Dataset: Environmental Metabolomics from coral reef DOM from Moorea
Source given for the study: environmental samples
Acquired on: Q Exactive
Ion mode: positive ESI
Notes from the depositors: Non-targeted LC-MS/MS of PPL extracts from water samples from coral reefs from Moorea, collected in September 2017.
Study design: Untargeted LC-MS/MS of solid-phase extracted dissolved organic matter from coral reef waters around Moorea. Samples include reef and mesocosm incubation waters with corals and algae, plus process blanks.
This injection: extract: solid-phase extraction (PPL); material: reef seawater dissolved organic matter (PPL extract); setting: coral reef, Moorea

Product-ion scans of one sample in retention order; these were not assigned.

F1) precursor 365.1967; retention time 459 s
1. 107.0857/363
2. 119.0859/377
3. 123.0809/346
4. 145.1015/366
5. 157.1014/370
6. 171.1170/384
7. 173.1326/389
8. 219.1381/443
9. 231.1745/396
10. 259.1694/495
11. 269.1542/399
12. 277.1798/808
13. 283.1699/495
14. 287.1643/444
15. 301.1802/643
16. 329.1754/510
17. 347.1864/767
18. 365.1960/999

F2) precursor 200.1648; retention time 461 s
1. 81.0702/999
2. 83.0859/85
3. 85.0651/489
4. 91.0545/117
5. 95.0857/956
6. 97.0651/97
7. 99.0806/94
8. 105.0702/146
9. 107.0858/68
10. 119.0859/138
11. 121.1014/128
12. 123.1170/140
13. 137.1325/80
14. 146.9617/68
15. 147.1171/558
16. 165.1278/367
17. 183.1382/216
18. 200.1649/83

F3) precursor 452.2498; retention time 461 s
1. 115.0755/999
2. 129.0183/659
3. 133.0860/21
4. 139.0027/81
5. 157.0134/225
6. 183.0654/34
7. 185.0810/297
8. 201.0758/26
9. 203.0915/57
10. 211.0603/33
11. 213.0760/25
12. 217.0346/92
13. 243.0865/49
14. 257.1384/21
15. 273.0969/26
16. 285.1332/62
17. 303.1436/45
18. 447.3472/20

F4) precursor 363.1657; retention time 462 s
1. 111.0079/16
2. 115.0756/999
3. 129.0184/499
4. 139.0028/62
5. 157.0135/124
6. 183.0656/22
7. 185.0812/113
8. 203.0914/20
9. 217.0346/38
10. 345.1692/12

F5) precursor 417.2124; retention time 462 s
1. 111.0079/52
2. 115.0756/570
3. 127.1119/61
4. 129.0184/498
5. 139.0028/520
6. 157.0135/999
7. 175.0240/34
8. 183.0656/95
9. 185.0811/236
10. 211.0605/423
11. 213.0761/54
12. 243.0868/33
13. 257.1379/18
14. 267.1229/81
15. 271.0814/31
16. 285.1332/33
17. 357.1916/224
18. 399.2023/78

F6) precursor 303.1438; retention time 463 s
1. 111.0077/24
2. 113.0235/10
3. 129.0184/999
4. 139.0028/62
5. 147.0290/51
6. 157.0135/129
7. 183.0656/81
8. 185.0812/428
9. 201.0760/19
10. 203.0917/72
11. 257.1364/16
12. 285.1326/20
13. 303.1464/15

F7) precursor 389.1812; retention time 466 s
1. 87.0443/999
2. 105.0547/21
3. 111.0076/18
4. 129.0184/533
5. 139.0028/74
6. 141.0912/30
7. 147.0289/21
8. 157.0134/184
9. 159.1019/276
10. 175.0241/12
11. 183.0655/95
12. 185.0811/295
13. 203.0915/49
14. 211.0603/36
15. 213.0756/18
16. 257.1385/27
17. 285.1333/12
18. 371.1711/70

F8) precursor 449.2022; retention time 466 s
1. 87.0443/173
2. 111.0079/18
3. 115.0755/999
4. 129.0184/478
5. 139.0028/87
6. 157.0134/184
7. 159.1018/37
8. 183.0655/24
9. 185.0811/170
10. 203.0916/31
11. 211.0603/14
12. 213.0762/14
13. 217.0347/72
14. 257.1387/11
15. 273.0970/11
16. 285.1333/41
17. 371.1711/21

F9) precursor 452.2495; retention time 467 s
1. 115.0755/999
2. 129.0183/473
3. 139.0027/70
4. 157.0134/162
5. 183.0654/17
6. 185.0810/219
7. 201.0759/15
8. 203.0914/44
9. 211.0604/27
10. 213.0758/19
11. 217.0346/94
12. 243.0865/32
13. 257.1383/16
14. 273.0970/32
15. 285.1332/62
16. 303.1436/39
17. 345.1548/17
18. 357.1916/23

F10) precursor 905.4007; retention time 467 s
1. 253.0689/15
2. 297.1313/19
3. 325.1261/77
4. 327.1062/25
5. 339.1057/55
6. 343.1384/11
7. 385.1476/47
8. 397.1841/77
9. 399.1269/28
10. 411.1634/292
11. 457.2054/425
12. 471.1846/999

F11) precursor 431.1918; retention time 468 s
1. 81.0701/56
2. 87.0443/999
3. 93.0701/56
4. 107.0857/71
5. 109.0651/58
6. 115.0753/75
7. 119.0859/53
8. 123.0805/54
9. 139.0027/254
10. 141.0913/64
11. 149.0237/903
12. 157.0135/516
13. 159.1023/58
14. 207.0655/677
15. 211.0603/99
16. 224.1651/112
17. 265.1059/92
18. 371.1721/151

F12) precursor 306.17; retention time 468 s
1. 81.0701/61
2. 93.0700/280
3. 105.0700/104
4. 107.0857/116
5. 121.0649/60
6. 123.0806/54
7. 143.0858/51
8. 147.0443/83
9. 149.0600/82
10. 151.0757/507
11. 197.1328/126
12. 199.1484/60
13. 207.1172/131
14. 225.1279/425
15. 243.1383/707
16. 271.1332/466
17. 289.1436/999
18. 306.1703/80

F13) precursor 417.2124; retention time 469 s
1. 111.0078/45
2. 115.0756/697
3. 129.0184/999
4. 133.0861/26
5. 139.0028/306
6. 147.0290/26
7. 157.0135/700
8. 183.0655/264
9. 185.0811/380
10. 211.0604/137
11. 213.0760/108
12. 217.0345/28
13. 243.0863/51
14. 257.1384/56
15. 285.1333/53
16. 357.1919/102
17. 399.2035/30
18. 417.2167/31

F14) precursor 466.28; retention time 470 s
1. 87.0442/126
2. 115.0755/999
3. 129.0183/388
4. 139.0027/51
5. 141.0912/13
6. 157.0134/153
7. 159.1019/50
8. 183.0654/12
9. 185.0811/145
10. 203.0916/33
11. 213.0760/17
12. 217.0347/116
13. 273.0970/43
14. 285.1333/42
15. 371.1709/17
16. 447.3471/15
17. 448.2702/47
18. 466.2809/34

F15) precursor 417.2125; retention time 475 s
1. 85.0651/22
2. 109.1014/28
3. 111.0079/39
4. 115.0756/788
5. 129.0184/113
6. 139.0028/485
7. 157.0135/999
8. 175.0242/38
9. 183.0657/31
10. 185.0809/64
11. 211.0605/373
12. 213.0760/75
13. 229.0714/24
14. 267.1227/92
15. 285.1335/61
16. 339.1813/22
17. 357.1916/221
18. 399.2039/60

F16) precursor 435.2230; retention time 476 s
1. 111.0078/12
2. 115.0755/999
3. 129.0184/233
4. 139.0027/91
5. 157.0134/194
6. 183.0655/23
7. 185.0811/94
8. 203.0916/21
9. 211.0605/36
10. 213.0761/26
11. 217.0347/28
12. 257.1385/13
13. 285.1333/79
14. 303.1439/15
15. 357.1913/21

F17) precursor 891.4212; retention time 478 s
1. 313.1271/12
2. 325.1262/124
3. 343.1364/14
4. 385.1476/96
5. 397.1841/236
6. 457.2052/999

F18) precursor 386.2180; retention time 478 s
1. 95.0856/25
2. 103.0391/43
3. 109.1011/22
4. 119.0856/20
5. 152.1075/20
6. 163.0994/22
7. 164.1073/121
8. 173.1328/37
9. 178.1228/26
10. 206.1544/802
11. 224.1650/999
12. 259.1326/21
13. 273.1485/21
14. 291.1587/26
15. 294.1700/99
16. 319.1535/29
17. 337.1647/29
18. 351.1801/32

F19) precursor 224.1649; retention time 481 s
1. 95.0856/19
2. 113.9638/18
3. 136.0757/18
4. 141.9588/20
5. 148.0757/17
6. 150.0916/24
7. 152.1072/30
8. 155.9748/22
9. 159.9696/29
10. 163.0996/27
11. 164.0609/19
12. 164.1068/204
13. 177.9567/18
14. 178.0769/22
15. 178.1219/42
16. 200.9725/17
17. 206.1544/650
18. 224.1650/999

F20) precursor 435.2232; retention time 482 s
1. 115.0756/999
2. 129.0184/255
3. 139.0028/69
4. 147.0291/12
5. 157.0135/143
6. 183.0655/66
7. 185.0812/109
8. 201.0758/13
9. 203.0914/14
10. 211.0605/55
11. 213.0762/21
12. 217.0347/23
13. 257.1385/23
14. 267.1219/12
15. 285.1331/40
16. 303.1439/18
17. 357.1927/24
18. 417.2172/11

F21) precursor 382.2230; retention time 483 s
1. 81.0701/64
2. 85.0286/85
3. 125.0599/79
4. 139.0757/53
5. 147.1171/77
6. 161.1328/86
7. 195.1382/89
8. 217.1225/75
9. 232.1185/172
10. 255.1748/71
11. 273.1851/165
12. 283.1701/78
13. 291.1956/168
14. 301.1795/240
15. 319.1903/198
16. 329.1761/76
17. 347.1860/999
18. 365.1969/528

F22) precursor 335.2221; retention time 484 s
1. 81.0701/186
2. 95.0857/282
3. 119.0857/185
4. 133.1013/170
5. 159.1171/247
6. 167.0707/202
7. 171.1171/247
8. 173.1328/376
9. 199.1485/217
10. 205.1228/315
11. 217.1229/273
12. 219.1385/317
13. 243.1382/435
14. 281.1898/165
15. 299.2002/437
16. 305.2111/533
17. 317.2112/999
18. 335.2217/551

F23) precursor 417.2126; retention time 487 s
1. 111.0078/48
2. 113.0235/123
3. 115.0755/284
4. 129.0183/20
5. 139.0028/546
6. 157.0135/999
7. 175.0240/55
8. 183.0654/15
9. 211.0605/418
10. 213.0760/54
11. 229.0710/102
12. 241.1436/54
13. 267.1229/181
14. 283.1173/15
15. 285.1332/74
16. 357.1915/288
17. 381.2257/27
18. 399.2026/113

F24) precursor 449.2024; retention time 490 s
1. 87.0443/210
2. 111.0078/13
3. 113.0236/48
4. 115.0756/999
5. 129.0184/350
6. 139.0028/87
7. 157.0135/187
8. 159.1022/28
9. 185.0812/112
10. 203.0916/15
11. 211.0603/18
12. 213.0769/12
13. 217.0347/29
14. 229.0712/20
15. 241.1430/20
16. 285.1333/75
17. 371.1711/89
18. 447.3472/21

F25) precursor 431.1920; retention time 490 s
1. 87.0443/999
2. 93.0703/20
3. 96.0810/50
4. 105.0549/25
5. 107.0857/21
6. 109.0650/19
7. 111.0080/29
8. 112.0758/38
9. 113.0235/44
10. 119.0858/20
11. 139.0029/314
12. 157.0136/631
13. 159.1019/21
14. 175.0242/39
15. 211.0606/111
16. 213.0760/38
17. 229.0709/39
18. 371.1710/318

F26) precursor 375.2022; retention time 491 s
1. 91.0756/42
2. 95.0856/18
3. 99.0442/27
4. 107.0859/21
5. 109.0648/18
6. 111.0078/49
7. 129.0184/16
8. 131.0857/15
9. 139.0028/532
10. 157.0135/999
11. 157.1017/14
12. 175.0240/88
13. 211.0605/49
14. 213.0761/177
15. 267.1238/15
16. 285.1333/48
17. 315.1580/16
18. 357.2057/22

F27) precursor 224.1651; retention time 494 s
1. 95.0857/14
2. 107.0858/16
3. 110.0602/18
4. 136.0759/19
5. 138.0916/51
6. 141.9594/16
7. 148.0760/16
8. 150.0918/29
9. 152.1072/40
10. 155.9748/16
11. 159.9693/14
12. 163.0996/37
13. 164.0613/15
14. 164.1072/225
15. 178.1225/55
16. 178.1594/17
17. 206.1544/716
18. 224.1650/999

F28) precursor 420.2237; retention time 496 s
1. 83.0494/76
2. 95.0855/29
3. 101.0598/68
4. 111.0442/380
5. 123.0807/19
6. 129.0548/109
7. 155.0706/370
8. 157.0137/23
9. 169.0862/161
10. 173.0812/443
11. 187.0971/22
12. 199.0971/31
13. 213.1121/51
14. 217.1076/366
15. 231.1221/29
16. 275.1498/24
17. 345.1553/24
18. 403.1973/999

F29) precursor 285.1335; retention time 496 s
1. 95.0857/53
2. 105.0700/31
3. 107.0855/31
4. 109.1014/40
5. 111.0078/121
6. 113.0235/75
7. 119.0857/38
8. 121.1013/32
9. 139.0028/915
10. 147.1167/35
11. 157.0135/999
12. 175.0243/76
13. 211.0605/36
14. 213.0762/50
15. 225.1276/31
16. 243.0766/60
17. 268.2265/57
18. 271.0724/36

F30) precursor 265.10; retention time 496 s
1. 81.0701/525
2. 105.0701/502
3. 107.0857/532
4. 119.0856/491
5. 121.1014/556
6. 133.1015/491
7. 145.1014/762
8. 149.0237/999
9. 159.1170/733
10. 173.0965/470
11. 187.1119/747
12. 191.1068/482
13. 205.1224/718
14. 219.1384/556
15. 233.1179/500
16. 233.1536/777
17. 247.1328/639
18. 247.1696/638

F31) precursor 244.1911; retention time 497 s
1. 81.0701/61
2. 83.0857/80
3. 93.0700/68
4. 95.0857/36
5. 97.0649/35
6. 107.0856/77
7. 109.1014/30
8. 111.0806/34
9. 121.1014/52
10. 149.1328/283
11. 159.1171/55
12. 166.1593/192
13. 167.1433/136
14. 177.1277/37
15. 184.1699/49
16. 194.1542/48
17. 212.1649/999
18. 213.1127/35

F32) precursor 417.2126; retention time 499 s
1. 111.0078/47
2. 113.0235/75
3. 115.0756/422
4. 129.0184/79
5. 139.0028/548
6. 157.0135/999
7. 175.0240/41
8. 183.0655/21
9. 185.0813/29
10. 211.0605/421
11. 213.0760/56
12. 229.0710/92
13. 241.1435/24
14. 267.1229/116
15. 283.1176/96
16. 285.1333/67
17. 357.1915/337
18. 399.2032/48

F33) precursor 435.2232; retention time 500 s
1. 111.0078/11
2. 113.0235/54
3. 115.0755/999
4. 129.0184/171
5. 139.0028/105
6. 157.0135/250
7. 183.0655/18
8. 185.0811/70
9. 203.0913/14
10. 211.0604/64
11. 213.0759/18
12. 229.0710/29
13. 241.1434/26
14. 267.1227/27
15. 283.1181/13
16. 285.1333/117
17. 357.1916/102
18. 399.2030/21

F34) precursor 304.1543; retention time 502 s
1. 147.0443/999
2. 149.0599/98
3. 173.0600/41
4. 195.1383/16
5. 197.1328/13
6. 208.0883/17
7. 223.1122/526
8. 241.1227/559
9. 251.1068/21
10. 269.1174/237
11. 287.1279/711
12. 304.1550/36

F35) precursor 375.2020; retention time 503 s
1. 95.0856/22
2. 107.0858/26
3. 111.0077/36
4. 119.0860/24
5. 121.1010/20
6. 129.0183/30
7. 133.1014/22
8. 139.0028/539
9. 145.1016/26
10. 157.0135/999
11. 159.1175/21
12. 175.0242/90
13. 211.0603/94
14. 213.0760/129
15. 267.1216/27
16. 285.1339/49
17. 297.1481/25
18. 357.2039/50

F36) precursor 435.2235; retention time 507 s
1. 101.0598/12
2. 115.0756/999
3. 129.0184/239
4. 139.0028/69
5. 147.0291/17
6. 157.0135/188
7. 183.0656/41
8. 185.0812/90
9. 203.0917/12
10. 211.0604/23
11. 213.0760/24
12. 217.0349/22
13. 257.1385/24
14. 285.1336/46
15. 303.1444/22
16. 345.1552/22
17. 357.1920/52
18. 417.2134/33

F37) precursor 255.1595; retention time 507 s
1. 95.0857/54
2. 107.0857/33
3. 109.1014/155
4. 111.0806/30
5. 123.1169/24
6. 125.0962/44
7. 135.0807/37
8. 135.1170/21
9. 137.0963/59
10. 139.0755/120
11. 149.1327/113
12. 151.1484/107
13. 153.0912/35
14. 167.1433/84
15. 191.1434/39
16. 193.1589/33
17. 195.1383/999
18. 255.1598/91

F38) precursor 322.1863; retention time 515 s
1. 111.0077/32
2. 129.0184/999
3. 139.0027/159
4. 147.0290/92
5. 157.0134/414
6. 175.0239/24
7. 185.0811/647
8. 203.0916/83
9. 213.0760/59
10. 231.0865/61
11. 259.1540/73
12. 305.1574/15

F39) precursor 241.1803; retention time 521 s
1. 81.0712/17
2. 93.0711/14
3. 95.0858/28
4. 107.0858/19
5. 109.0650/10
6. 109.1014/19
7. 111.0443/13
8. 111.0805/11
9. 121.1014/22
10. 125.0962/23
11. 135.0806/17
12. 135.1171/19
13. 153.0913/104
14. 163.1119/10
15. 191.1797/19
16. 209.1541/999

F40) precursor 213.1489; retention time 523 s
1. 81.0701/42
2. 83.0858/60
3. 93.0700/26
4. 95.0856/21
5. 99.0807/30
6. 107.0857/20
7. 109.0650/58
8. 109.1014/20
9. 111.0806/39
10. 121.1013/22
11. 127.0756/999
12. 135.1169/24
13. 139.0755/124
14. 153.1278/31
15. 167.1436/22
16. 171.1382/42
17. 195.1383/499
18. 213.1482/144

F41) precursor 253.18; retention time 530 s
1. 81.0701/147
2. 85.0650/312
3. 93.0700/180
4. 95.0493/932
5. 95.0856/176
6. 105.0701/193
7. 107.0857/262
8. 109.0649/173
9. 119.0857/204
10. 121.1013/250
11. 127.0755/999
12. 133.1013/183
13. 159.1171/180
14. 161.1326/194
15. 163.1120/209
16. 179.1432/282
17. 203.1435/187
18. 221.1540/343

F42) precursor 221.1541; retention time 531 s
1. 85.0650/91
2. 93.0701/354
3. 95.0493/999
4. 95.0856/95
5. 105.0701/106
6. 107.0857/104
7. 119.0858/149
8. 121.1013/86
9. 133.1014/94
10. 143.0859/82
11. 145.1013/87
12. 159.1171/78
13. 161.0965/102
14. 161.1328/147
15. 163.1120/116
16. 185.1328/167
17. 203.1435/238
18. 221.1539/306

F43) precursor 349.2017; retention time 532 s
1. 107.0857/338
2. 173.0963/303
3. 187.1120/333
4. 193.0866/363
5. 197.1327/359
6. 203.1065/373
7. 211.1484/375
8. 219.1019/516
9. 221.1167/321
10. 229.1226/336
11. 257.1539/999
12. 271.1696/326
13. 275.1639/485
14. 285.1853/537
15. 303.1953/311
16. 313.1803/446
17. 331.1899/800
18. 349.2010/956

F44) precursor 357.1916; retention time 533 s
1. 81.0702/120
2. 93.0701/139
3. 95.0858/224
4. 107.0858/104
5. 109.0651/93
6. 109.1016/193
7. 111.0442/118
8. 121.1014/95
9. 129.0185/999
10. 133.1015/103
11. 139.0026/328
12. 145.1018/95
13. 157.0135/718
14. 173.0967/91
15. 183.0657/428
16. 185.0813/468
17. 211.0603/301
18. 339.1832/241

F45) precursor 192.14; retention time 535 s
1. 91.0543/20
2. 100.0758/58
3. 111.9992/13
4. 119.0493/999
5. 121.0047/156
6. 130.0101/259
7. 135.0210/13
8. 139.0154/36
9. 144.0221/28
10. 149.0236/29
11. 150.0269/49
12. 151.0285/187
13. 153.0256/26
14. 158.0421/14
15. 192.1385/791

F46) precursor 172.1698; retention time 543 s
1. 83.0858/9
2. 85.1013/11
3. 88.0759/202
4. 89.0713/14
5. 95.0855/8
6. 100.0758/8
7. 102.0915/110
8. 109.1015/17
9. 116.1073/32
10. 121.0054/5
11. 130.0102/13
12. 148.9779/7
13. 172.1699/999

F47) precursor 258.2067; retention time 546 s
1. 81.0701/90
2. 83.0857/70
3. 93.0700/34
4. 95.0856/82
5. 97.0649/30
6. 97.1013/51
7. 107.0856/78
8. 121.1013/65
9. 131.0857/28
10. 163.1483/206
11. 173.1327/78
12. 180.1749/220
13. 181.1589/101
14. 198.1854/36
15. 208.1699/52
16. 223.1696/52
17. 226.1805/999
18. 241.1799/29

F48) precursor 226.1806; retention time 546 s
1. 81.0701/253
2. 83.0857/230
3. 84.9599/172
4. 93.0701/110
5. 95.0857/200
6. 97.0649/90
7. 97.1013/147
8. 107.0857/198
9. 111.0807/93
10. 121.1011/160
11. 143.9968/89
12. 162.0076/234
13. 163.1483/342
14. 173.1325/90
15. 180.1749/685
16. 181.1589/108
17. 198.1856/104
18. 226.1807/999

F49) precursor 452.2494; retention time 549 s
1. 111.0078/32
2. 113.0598/36
3. 115.0755/36
4. 129.0184/999
5. 131.0704/849
6. 139.0027/198
7. 157.0134/506
8. 185.0811/581
9. 203.0912/17
10. 213.0760/101
11. 217.0347/89
12. 259.1543/80
13. 269.1373/18
14. 273.0972/33
15. 357.1918/63
16. 399.2021/121
17. 447.3475/57
18. 448.3507/22

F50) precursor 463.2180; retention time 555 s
1. 81.0702/15
2. 95.0857/19
3. 101.0599/999
4. 105.0700/17
5. 107.0856/19
6. 109.0649/15
7. 109.1016/16
8. 115.0756/662
9. 119.0854/22
10. 129.0185/140
11. 133.1013/17
12. 139.0028/29
13. 145.1014/18
14. 157.0136/84
15. 183.0661/22
16. 185.0814/56
17. 211.0606/17
18. 217.0348/17

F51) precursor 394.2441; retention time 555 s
1. 111.0078/22
2. 129.0184/999
3. 139.0028/36
4. 147.0290/22
5. 157.0135/69
6. 185.0811/882
7. 203.0916/145
8. 213.0761/13
9. 231.0868/14
10. 259.1543/146
11. 305.1596/25

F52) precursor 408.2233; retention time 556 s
1. 87.0442/53
2. 93.0699/12
3. 107.0856/16
4. 109.1014/17
5. 111.0077/17
6. 119.0857/14
7. 129.0184/999
8. 139.0031/27
9. 147.0291/19
10. 157.0134/72
11. 185.0812/896
12. 203.0916/126
13. 219.1750/62
14. 259.1541/174
15. 305.1595/24
16. 313.1790/13
17. 359.1853/18
18. 373.2003/20

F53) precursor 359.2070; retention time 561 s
1. 87.0078/11
2. 111.0077/37
3. 129.0183/999
4. 139.0027/261
5. 147.0289/33
6. 157.0134/562
7. 175.0240/21
8. 183.0654/168
9. 185.0810/507
10. 203.0912/17
11. 211.0602/30
12. 213.0759/69
13. 231.0862/16
14. 257.1384/47
15. 259.1542/26
16. 267.1220/18
17. 341.1966/82
18. 359.2066/41

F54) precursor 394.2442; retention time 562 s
1. 111.0076/29
2. 129.0182/999
3. 139.0025/69
4. 157.0132/129
5. 183.0653/41
6. 185.0808/723
7. 203.0913/31
8. 211.0601/11
9. 213.0758/29
10. 257.1382/33
11. 259.1539/116
12. 341.1961/87
13. 359.2066/60

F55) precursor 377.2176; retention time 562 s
1. 111.0076/32
2. 129.0182/999
3. 139.0025/76
4. 157.0133/136
5. 183.0653/32
6. 185.0809/502
7. 203.0913/19
8. 213.0758/22
9. 257.1382/15
10. 259.1539/27
11. 341.1961/36

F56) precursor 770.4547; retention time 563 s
1. 111.0077/18
2. 129.0184/942
3. 139.0027/44
4. 147.0290/12
5. 157.0134/147
6. 183.0656/47
7. 185.0811/999
8. 203.0916/49
9. 211.0603/16
10. 213.0762/43
11. 257.1386/63
12. 259.1543/366
13. 267.1230/19
14. 303.1438/39
15. 305.1596/15
16. 341.1966/193
17. 359.2071/515
18. 447.3469/28

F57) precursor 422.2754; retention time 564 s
1. 93.0699/25
2. 101.0598/51
3. 107.0857/28
4. 119.0858/25
5. 129.0184/893
6. 139.0029/56
7. 145.1015/24
8. 157.0133/159
9. 183.0659/39
10. 185.0811/999
11. 203.0919/58
12. 213.0760/34
13. 257.1375/57
14. 259.1545/297
15. 303.1414/35
16. 341.1972/195
17. 359.2073/200
18. 387.2161/29

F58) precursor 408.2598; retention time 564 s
1. 111.0077/23
2. 129.0184/999
3. 139.0029/35
4. 147.0294/12
5. 157.0135/132
6. 183.0655/35
7. 185.0811/915
8. 203.0914/43
9. 213.0760/29
10. 257.1385/47
11. 259.1542/209
12. 303.1437/18
13. 341.1969/94
14. 359.2080/115
15. 373.2008/10
16. 391.1736/11

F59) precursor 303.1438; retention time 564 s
1. 81.0702/82
2. 95.0857/79
3. 107.0858/53
4. 109.1014/77
5. 119.0857/60
6. 121.1014/104
7. 129.0184/999
8. 135.1170/127
9. 139.0027/82
10. 139.1120/152
11. 157.0135/162
12. 157.1225/66
13. 183.0657/118
14. 185.0812/426
15. 189.1483/54
16. 203.0914/70
17. 217.1953/61
18. 285.1855/56

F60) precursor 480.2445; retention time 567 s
1. 101.0598/999
2. 113.0234/45
3. 115.0755/493
4. 129.0183/16
5. 139.0027/53
6. 157.0134/96
7. 211.0603/15
8. 229.0707/15
9. 241.1436/24
10. 267.1227/15
11. 285.1332/119
12. 385.1862/79

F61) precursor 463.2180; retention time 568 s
1. 101.0599/999
2. 113.0235/40
3. 115.0756/506
4. 129.0184/19
5. 139.0028/46
6. 157.0135/100
7. 211.0607/16
8. 229.0710/13
9. 241.1437/21
10. 267.1228/13
11. 285.1335/71
12. 385.1866/40
13. 447.3474/12

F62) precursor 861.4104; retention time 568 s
1. 99.0440/15
2. 101.0595/21
3. 253.0689/13
4. 325.1261/95
5. 327.1423/54
6. 341.1210/18
7. 353.1209/43
8. 385.1468/43
9. 399.1996/170
10. 413.1432/16
11. 425.1789/302
12. 485.2001/999

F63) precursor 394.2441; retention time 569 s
1. 111.0077/26
2. 129.0183/999
3. 139.0027/84
4. 147.0290/16
5. 157.0134/194
6. 183.0654/40
7. 185.0811/859
8. 203.0915/64
9. 211.0604/31
10. 213.0759/40
11. 257.1383/40
12. 259.1541/142
13. 267.1225/27
14. 303.1433/10
15. 305.1593/13
16. 341.1965/206
17. 359.2072/114

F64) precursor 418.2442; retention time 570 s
1. 83.0492/49
2. 101.0597/247
3. 111.0440/565
4. 129.0545/659
5. 147.0651/302
6. 183.1016/284
7. 201.1120/999
8. 255.1588/54
9. 311.1482/29
10. 329.1593/94
11. 383.2068/15
12. 401.2171/207

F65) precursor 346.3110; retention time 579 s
1. 83.0857/9
2. 91.0543/16
3. 95.0857/12
4. 114.0918/14
5. 114.1279/139
6. 121.0649/39
7. 135.0805/12
8. 135.1170/13
9. 163.1120/9
10. 167.1067/7
11. 177.1277/82
12. 191.1795/8
13. 199.1332/9
14. 233.1903/204
15. 254.2481/10
16. 290.2476/9
17. 328.2995/16
18. 346.3106/999

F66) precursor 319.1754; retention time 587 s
1. 81.0701/38
2. 89.0598/26
3. 95.0856/40
4. 101.0235/49
5. 107.0703/27
6. 107.0857/28
7. 109.1015/42
8. 119.0340/47
9. 121.1013/30
10. 129.0184/999
11. 139.0027/40
12. 143.0341/343
13. 157.0136/37
14. 171.0289/28
15. 185.0811/551
16. 217.1063/35
17. 301.1791/26
18. 301.2160/30

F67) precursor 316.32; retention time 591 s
1. 85.1015/89
2. 88.0759/498
3. 106.0865/999
4. 298.3109/44

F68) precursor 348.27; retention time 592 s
1. 111.0078/10
2. 112.0110/5
3. 129.0184/363
4. 130.0218/167
5. 139.0027/27
6. 140.0061/15
7. 157.0134/48
8. 158.0168/29
9. 185.0811/80
10. 186.0845/107
11. 217.0346/8
12. 218.0379/7
13. 260.1569/6
14. 330.3156/7
15. 348.2691/999

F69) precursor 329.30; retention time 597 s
1. 111.0078/65
2. 129.0183/999
3. 139.0027/298
4. 157.0134/448
5. 185.0810/226
6. 217.0346/30
7. 329.3033/705

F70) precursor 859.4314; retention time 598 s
1. 297.1309/28
2. 309.1309/76
3. 327.1423/17
4. 369.1526/102
5. 381.1890/206
6. 441.2103/999

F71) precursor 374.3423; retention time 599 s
1. 83.0857/8
2. 85.1013/123
3. 114.1278/117
4. 126.1278/20
5. 127.1481/11
6. 135.0805/29
7. 166.1228/22
8. 177.1277/5
9. 191.1431/8
10. 248.2010/18
11. 261.2214/20
12. 292.2634/17
13. 356.3313/5
14. 374.3415/999

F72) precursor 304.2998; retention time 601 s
1. 91.0543/419
2. 212.2375/243
3. 304.2996/999

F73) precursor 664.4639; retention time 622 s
1. 87.0443/221
2. 89.0599/999
3. 121.0650/208
4. 131.0705/91
5. 133.0861/699
6. 147.0807/162
7. 149.0967/45
8. 165.0914/140
9. 175.0970/61
10. 177.1128/205
11. 191.1068/46
12. 209.1174/54
13. 233.1904/286
14. 277.2165/396
15. 321.2430/81
16. 535.3116/43
17. 647.4377/113
18. 664.4650/88

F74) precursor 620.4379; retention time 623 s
1. 87.0443/200
2. 89.0599/999
3. 121.0650/243
4. 131.0705/77
5. 133.0861/751
6. 147.0806/145
7. 149.0962/56
8. 165.0913/166
9. 177.1127/221
10. 191.1069/46
11. 209.1178/72
12. 221.1387/41
13. 233.1904/316
14. 277.2163/467
15. 321.2430/96
16. 491.2858/88
17. 603.4113/177
18. 620.4390/79
